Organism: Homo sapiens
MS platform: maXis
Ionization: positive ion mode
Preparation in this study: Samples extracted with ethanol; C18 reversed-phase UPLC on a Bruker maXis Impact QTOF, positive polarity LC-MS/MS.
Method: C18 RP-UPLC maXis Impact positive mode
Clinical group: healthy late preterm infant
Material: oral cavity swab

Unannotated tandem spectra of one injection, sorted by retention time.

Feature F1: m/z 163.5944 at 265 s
105.0403:100 95.0540:30 77.0436:29 106.0433:11 105.0750:3 96.0582:3

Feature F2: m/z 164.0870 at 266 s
105.0403:100 95.0543:33 77.0435:23 106.0428:6 96.0569:2

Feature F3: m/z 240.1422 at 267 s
105.0391:100 163.0837:25 106.0423:10 95.0542:6 164.0867:3 77.0433:3

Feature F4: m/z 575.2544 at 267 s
337.1208:100 261.1222:31 338.1240:21 262.1258:7 365.1530:3 339.1271:3 335.1988:2

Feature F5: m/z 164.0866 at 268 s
105.0401:100 95.0540:30 77.0428:19 106.0448:7 96.0574:2

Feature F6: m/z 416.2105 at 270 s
149.0670:100 105.0384:15 150.0699:12 99.0483:7 193.0950:6 145.0549:5 233.1129:5 89.0660:4 215.0340:3 101.0279:2

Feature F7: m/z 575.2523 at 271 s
337.1205:100 261.1225:46 338.1238:22 262.1261:7 311.0719:3 339.1280:2

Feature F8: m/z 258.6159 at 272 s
105.0389:100 215.0333:61 163.0832:38 197.0216:37 179.0097:19 160.9990:10 106.0425:9 216.0366:6 95.0545:5 211.0371:5 164.0861:4 198.0252:3 233.0447:3 229.0494:3 151.0353:3 77.0434:3 131.0085:2 191.0681:2 133.0228:2 193.0278:2

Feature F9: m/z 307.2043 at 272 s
307.2025:100 105.0391:27 215.0335:22 197.0224:17 229.0395:17 305.1902:12 179.0100:10 131.0921:9 181.0466:7 239.0852:7 295.1044:7 135.0861:7 201.0487:6 149.0675:6 107.0565:6 149.1016:6 133.1081:6 163.0835:6 153.1019:6 160.9973:6 129.0737:5 117.0766:5

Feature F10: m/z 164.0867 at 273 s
105.0402:100 95.0540:31 77.0431:21 106.0436:8 96.0572:2

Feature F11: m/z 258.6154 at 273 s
105.0388:100 215.0331:63 197.0218:38 163.0835:37 179.0105:22 160.9990:10 106.0425:9 216.0368:6 95.0543:5 233.0444:5 164.0871:4 211.0373:4 133.0237:3 77.0430:3 229.0487:3 198.0253:3 151.0345:2 209.0788:2 193.0268:2

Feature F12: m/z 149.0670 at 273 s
105.0404:100 95.0540:33 77.0437:16 106.0469:9 149.0666:7 96.0545:3

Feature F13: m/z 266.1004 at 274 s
105.0391:100 150.9909:81 169.0029:42 209.0363:35 253.0275:23 163.0829:19 148.9963:19 212.9958:19 130.9850:13 106.0427:11 191.0236:10 95.0540:10 77.0422:8 231.0047:7 151.9948:6 215.0312:5 187.0148:5 200.9949:5 153.9994:4 164.9720:4 230.0035:4 235.0173:4 182.9834:4 126.9900:4 164.9922:4 121.1079:4 214.0001:4 160.9856:4

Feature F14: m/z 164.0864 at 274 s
105.0401:100 95.0539:35 77.0430:23 106.0438:7 96.0573:2

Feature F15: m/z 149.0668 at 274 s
105.0397:100 95.0536:31 77.0434:29 149.0678:18 106.0463:7 96.0581:4

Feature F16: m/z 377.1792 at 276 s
258.1131:100 215.0327:71 197.0213:39 295.0992:34 105.0387:26 313.1103:25 179.0097:21 197.0925:19 191.0674:14 209.0780:12 160.9993:8 255.0663:7 277.0888:6 259.1167:6 216.0363:6 206.0981:6 296.1023:5 233.0451:4 157.0602:4 173.0567:4 237.0549:4 166.0644:3 198.0247:3 319.0631:3 177.0762:3 133.0228:3 314.1125:2 145.0775:2

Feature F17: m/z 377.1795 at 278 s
258.1134:100 215.0327:73 295.0989:53 197.0217:42 313.1104:29 179.0103:23 105.0385:23 197.0924:21 209.0780:13 206.0979:13 191.0678:12 277.0880:10 160.9992:10 145.0776:9 296.1025:7 216.0365:6 255.0659:6 233.0434:5 259.1163:5 314.1137:4 173.0569:4 154.0824:3 319.0627:3 207.0637:3 198.0249:3 189.0524:3 157.0608:3 289.1467:3

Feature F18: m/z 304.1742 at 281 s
215.0325:100 197.0212:62 105.0382:51 247.0954:47 287.1284:41 179.0093:40 269.1166:35 229.0846:22 231.1013:20 191.0680:17 209.0783:14 295.0973:12 217.0847:12 160.9977:11 271.1342:10 233.0431:9 173.0577:9 213.0874:9 243.1006:8 149.0666:7 253.1234:7 211.0731:7 207.0630:7 189.0527:7 288.1328:7 165.1347:7 216.0352:7 199.0729:6

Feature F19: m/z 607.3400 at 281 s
387.2210:100 369.2100:38 388.2252:24 366.1544:11 351.1990:10 370.2123:9 287.1282:7 365.1509:7 261.1207:7 247.0952:5 607.3375:5 269.1186:5 389.2268:3 277.2265:3 367.1522:3 229.0830:3 262.1233:3 410.2381:2

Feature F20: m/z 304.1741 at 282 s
215.0311:100 197.0204:85 287.1284:81 105.0385:65 247.0958:56 179.0086:51 269.1146:47 231.0988:45 229.0839:25 216.0379:21 160.9962:20 191.0669:18 217.0844:17 271.1334:17 251.1059:17 213.0860:13 209.0787:13 149.0665:11 131.0084:9 261.1128:9 295.0965:9 133.0237:9 165.1350:8 105.0751:8 270.1173:8 112.9970:7 151.0347:7 253.0226:7

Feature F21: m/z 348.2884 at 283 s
109.1062:100 173.1241:83 155.1133:71 247.0961:70 229.0832:44 125.1025:32 287.1268:30 105.0385:27 149.1375:26 215.0303:25 137.0324:25 93.0744:24 277.2300:24 107.0918:23 95.0894:22 195.1441:22 189.1203:22 119.0891:22 181.0581:22 149.0659:21 97.1060:19 83.0883:19 135.1218:19 121.1067:17 137.1035:17 269.1183:16 105.0723:16 81.0738:16

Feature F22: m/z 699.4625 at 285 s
369.2090:100 387.2205:74 370.2136:20 388.2237:16 699.4617:11 367.1964:9 351.1974:6 247.0981:6 385.2068:6 369.1108:6 389.2221:5 353.2454:5 371.2157:4 245.0556:4 373.1989:3 163.0825:3 458.1984:3 388.1747:3 697.4409:3 368.1754:3 410.2415:3 407.0684:2 370.1105:2 229.0858:2 387.1499:2 285.0930:2 386.2092:2

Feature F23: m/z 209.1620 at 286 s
105.0382:100 149.0656:46 95.0534:11 77.0434:5 106.0423:4 169.0819:4 150.0711:3 93.0739:3 193.0864:2

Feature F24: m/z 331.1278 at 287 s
149.0657:100 105.0379:34 331.1273:17 150.0687:9

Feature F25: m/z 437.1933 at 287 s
435.1791:100 235.1420:19 377.1711:13 175.1192:10 437.1903:8 317.1489:5 435.2492:3 378.1750:2 133.1070:2 435.2888:2 236.1422:2

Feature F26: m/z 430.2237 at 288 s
149.0660:100 235.1426:60 175.1183:34 105.0371:22 245.1473:13 189.1203:13 133.1075:10 193.0937:9 215.0304:9 227.1380:7 150.0685:7 125.0997:7 113.0641:6 236.1497:5 142.0830:5 313.1073:5 115.0443:4 131.0916:4 415.2674:4 157.1083:4 179.0107:4 89.0625:4 119.0909:4 197.0211:3 105.0719:3 107.0898:3 117.0745:3 97.1066:3

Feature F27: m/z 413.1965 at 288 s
149.0658:100 105.0384:28 261.1203:19 125.1019:16 215.0293:12 197.0201:10 131.0903:8 121.1038:7 150.0696:7 285.0746:7 117.0731:7 247.1272:6 235.1391:6 295.0988:6 89.0629:6 247.0913:5 189.1183:5 259.1080:5 107.0927:5 153.0991:5 105.0750:5 111.0869:5 113.0648:5 204.0489:5 142.0843:5 163.0828:4 133.1085:4 147.0520:4

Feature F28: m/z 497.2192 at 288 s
259.1039:100 261.1194:81 260.1078:15 262.1232:10 437.1941:8 497.2168:7 377.1738:5 175.1192:3 117.0744:3 317.1489:2 438.1978:2

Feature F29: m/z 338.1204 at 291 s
215.0298:100 336.2349:98 338.1169:97 197.0212:87 335.2303:74 150.9890:68 105.0389:55 179.0112:49 253.0258:39 212.9937:37 285.0733:37 107.0525:32 106.0396:30 111.0859:28 249.1145:25 233.1277:24 91.0605:23 273.1484:23 189.1321:21 148.9935:21 163.0813:21 313.1087:21

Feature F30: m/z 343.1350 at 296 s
156.0868:100 105.0378:49 343.1335:41 163.0811:38 157.0931:30 204.0510:19 123.0834:13 155.0769:12 277.1545:11 154.0713:10 141.0626:8 188.0769:7 124.0905:7 129.0739:6 186.0409:4 106.0416:4 197.1034:4 158.0981:3 128.0660:3 206.0474:3 164.0845:3 172.0815:3 285.1082:3 211.1390:3 193.1300:2 125.1003:2 279.1696:2 96.0707:2

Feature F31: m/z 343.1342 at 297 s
156.0866:100 163.0810:61 105.0373:56 157.0933:38 343.1343:34 204.0508:20 154.0710:15 123.0837:14 188.0769:10 124.0910:9 155.0775:9 277.1541:8 141.0634:8 158.0986:6 128.0662:5 149.0647:4 186.0419:4 215.0298:4 164.0850:4 106.0417:3 172.0831:3 139.1177:3 129.0723:3 193.1298:3 125.1002:3 211.1413:3 278.1596:3 293.2192:2

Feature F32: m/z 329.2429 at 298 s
149.0650:100 105.0373:40 139.1169:22 157.1278:21 293.2210:18 109.1059:15 173.1244:10 155.1134:10 151.1178:9 95.0899:8 93.0743:7 133.1055:6 107.0892:5 121.1047:5 195.1456:5 275.2105:5 211.1387:5 150.0675:5 81.0732:4 97.1054:4 294.2266:4 97.0688:4 83.0536:4 131.0899:4 193.1285:3 215.0304:3 91.0580:3 163.0805:3

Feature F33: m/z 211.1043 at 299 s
105.0376:100 149.0651:54 95.0533:11 106.0410:8 77.0420:7 150.0699:5 91.0586:2

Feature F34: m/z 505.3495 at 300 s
505.3486:100 233.0857:39 267.1662:10 503.3084:6 285.1117:5 261.1147:5 197.0223:5 285.0708:5 149.0647:5 215.0317:4 139.1174:4 267.0632:4 313.0935:3 105.0380:3 265.1497:3 265.1830:3 145.1055:3 234.0877:3 313.0684:3 309.1202:3 135.1209:2 331.0695:2 293.1614:2 502.3262:2 235.1023:2 262.1164:2

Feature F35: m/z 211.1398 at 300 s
105.0376:100 149.0647:44 95.0530:12 77.0416:11 106.0401:6 150.0680:3 105.0741:3 83.0519:3 91.0576:2 129.0737:2 79.0577:2

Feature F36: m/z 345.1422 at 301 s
105.0375:100 163.0809:87 179.0760:17 156.0856:14 149.0647:13 164.0850:11 106.0409:11 135.0485:8 293.2227:7 345.1446:7 157.0920:6 247.0948:5 215.0287:5 109.1047:5 157.1245:4 343.1332:4 121.1042:4 155.1120:4 197.0204:4 151.1202:3 150.0703:3 91.0590:3 141.0975:3 125.1026:3 139.1208:3 77.0422:3 204.0498:2 195.0849:2

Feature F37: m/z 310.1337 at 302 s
166.9620:100 116.0205:31 118.0359:20 71.0164:13 100.0251:12 184.9733:8 168.9578:4 167.9641:4 86.9932:3 117.0235:2

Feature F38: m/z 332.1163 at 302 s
149.0647:100 105.0375:28 140.0184:17 177.0354:14 150.0680:10 106.0403:3 332.1159:2 197.0223:2

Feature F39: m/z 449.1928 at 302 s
449.1922:100 333.1055:11 447.2800:5 149.0642:4 105.0377:3 334.1070:2 215.0283:2 233.0787:2 193.1270:2 333.2110:1 147.1218:1 247.0916:1 351.2319:1 327.1570:1 107.0899:1 283.0341:1 178.9969:1 131.0924:1 123.0451:1 197.0206:1 133.1103:1 137.1021:1 229.0834:1 331.1654:1 207.0613:1 429.2772:1 285.0745:1

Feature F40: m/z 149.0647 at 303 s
105.0386:100 95.0528:42 77.0418:22 149.0633:20 106.0422:8 96.0550:4 99.0046:3

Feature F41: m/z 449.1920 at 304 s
449.1912:100 333.1057:25 334.1075:5 233.0862:3 149.0626:2 447.2803:1 247.0908:1 215.0290:1 105.0369:1 259.1610:1 285.0836:1 253.0266:1 151.1168:1 351.1925:1 387.2221:1 335.1100:1 139.0818:1 267.0656:1 257.1084:1 227.1353:1 245.1408:1 197.0214:1 369.1969:1

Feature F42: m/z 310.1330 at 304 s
166.9618:100 116.0210:28 118.0350:17 105.0364:15 184.9727:14 107.0878:9 71.0153:9 100.0248:8 95.0883:8 105.0727:8 179.0083:6 109.1061:6 125.1008:6 197.0182:5 168.9554:5 149.0637:5 167.9644:5 215.0231:5 79.0580:5 109.0682:4 157.1101:4 119.0873:4 165.1329:4 95.0511:4 106.0415:4 133.1041:4 235.0929:4 117.0739:4

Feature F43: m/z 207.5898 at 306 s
105.0379:100 149.0648:26 181.0702:20 95.0520:20 196.0803:18 197.0178:18 178.0727:16 179.0073:15 169.0643:15 155.0406:11 146.0358:7 187.0782:7 107.0775:7 163.0305:7 163.0498:6 132.0380:6 105.0723:5

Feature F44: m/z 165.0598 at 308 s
121.0328:100 105.0384:40 165.0585:13 122.0354:12 95.0523:10 111.0478:10 77.0422:7 84.9624:5 106.0406:4 65.0415:4 124.0908:3 119.0041:2

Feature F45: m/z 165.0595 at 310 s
121.0324:100 105.0384:85 95.0515:23 77.0411:15 106.0396:12 84.9620:12 122.0346:9 165.0579:9 96.0563:7 119.0047:5 163.0345:5 111.0463:4

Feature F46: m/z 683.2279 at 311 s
353.1093:100 365.1454:20 354.1136:18 366.1497:15 337.1140:12 387.2142:11 338.1182:8 369.2053:5 355.1203:3 353.2391:3 367.1544:3 351.1940:2 149.0651:2 371.1849:2

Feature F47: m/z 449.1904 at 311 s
449.1897:100 149.0645:56 229.0747:24 327.1501:18 447.2840:12 105.0364:11 149.0280:9 215.0288:6 150.0692:5 163.0787:4 106.0400:3 179.0070:3 313.1046:3 247.0942:3 197.0197:3 285.0767:3 133.0674:2 230.0759:2 261.1184:2 193.0910:2 447.1852:2 125.0994:2 193.1221:2 111.0802:2 161.0981:2 282.0963:2 328.1618:2

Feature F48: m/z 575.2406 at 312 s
337.1146:100 261.1170:54 365.1451:19 338.1181:19 262.1212:9 366.1525:4 233.0864:3 201.1336:3 339.1229:2

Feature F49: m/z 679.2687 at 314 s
353.1093:100 365.1464:75 337.1133:41 366.1504:17 354.1132:10 338.1158:7 349.2087:4 369.1037:4 149.0650:3 351.1918:3 335.2309:3 367.1562:3 333.1777:3 347.1942:2 165.0583:2 347.2202:2

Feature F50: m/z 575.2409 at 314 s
337.1139:100 261.1172:59 365.1463:26 338.1178:20 335.2279:10 262.1207:10 366.1516:5 353.1076:5 201.1323:3 149.0655:2 336.2317:2 335.1952:2

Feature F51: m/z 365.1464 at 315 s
365.1461:100 105.0378:41 149.0631:26 215.0305:14 363.2642:13 179.0067:12 197.0185:11 145.1044:9 313.1105:8 149.0977:8 150.0679:7 95.0531:7 247.0956:7 105.0732:7 151.1178:6 121.0308:6 216.0309:6 249.0550:6 341.1078:6 121.1045:6 363.2036:6 133.1059:6 285.0732:6 363.2334:6 159.1224:5 97.0702:5
